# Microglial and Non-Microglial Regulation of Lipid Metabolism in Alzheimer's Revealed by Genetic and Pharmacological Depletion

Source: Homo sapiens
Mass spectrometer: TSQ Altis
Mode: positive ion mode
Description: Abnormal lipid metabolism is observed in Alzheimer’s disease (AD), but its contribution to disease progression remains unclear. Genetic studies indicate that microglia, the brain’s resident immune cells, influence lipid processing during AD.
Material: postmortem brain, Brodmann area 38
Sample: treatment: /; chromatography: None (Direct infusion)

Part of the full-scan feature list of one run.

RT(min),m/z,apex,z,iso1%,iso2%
0.03,381.1,1.6e6,1,14,-
0.03,293.1,1.5e6,-,-,-
0.03,562.4,9.6e5,-,-,-
0.03,541.4,9.1e5,-,-,-
0.03,542.3,8.7e5,-,-,-
0.03,470.3,6.7e5,-,-,-
0.03,220.1,6.4e5,-,-,-
0.03,395.3,6.0e5,-,-,-
0.03,250.1,5.9e5,-,-,-
0.03,396.2,5.6e5,-,-,-
0.03,347.1,5.3e5,-,-,-
0.03,310.1,5.3e5,-,-,-
0.03,346.1,4.0e5,-,-,-
0.04,517.3,2.1e6,1,38,-
0.04,265.1,1.9e6,-,-,-
0.04,405.2,1.5e6,1,23,-
0.04,404.2,1.5e6,-,-,-
0.04,357.1,1.2e6,-,-,-
0.04,425.2,1.2e6,-,-,-
0.04,516.3,1.1e6,-,-,-
0.04,555.4,8.5e5,-,-,-
0.04,403.4,7.5e5,-,-,-
0.04,556.3,7.2e5,-,-,-
0.04,462.3,5.6e5,-,-,-
0.04,216.0,4.6e5,-,-,-
0.04,296.1,3.9e5,-,-,-
0.05,437.2,2.0e6,1,32,-
0.05,283.1,1.9e6,-,-,-
0.05,353.1,1.3e6,1,32,-
0.05,587.4,1.0e6,-,-,-
0.05,519.3,7.8e5,-,-,-
0.05,496.3,6.9e5,-,-,-
0.05,452.3,6.6e5,1,43,-
0.05,436.4,6.5e5,-,-,-
0.05,226.1,5.9e5,-,-,-
0.05,586.5,5.1e5,-,-,-
0.05,550.9,4.7e5,-,-,-
0.05,451.3,4.2e5,-,-,-
0.05,252.1,4.0e5,-,-,-
0.05,352.2,3.8e5,-,-,-
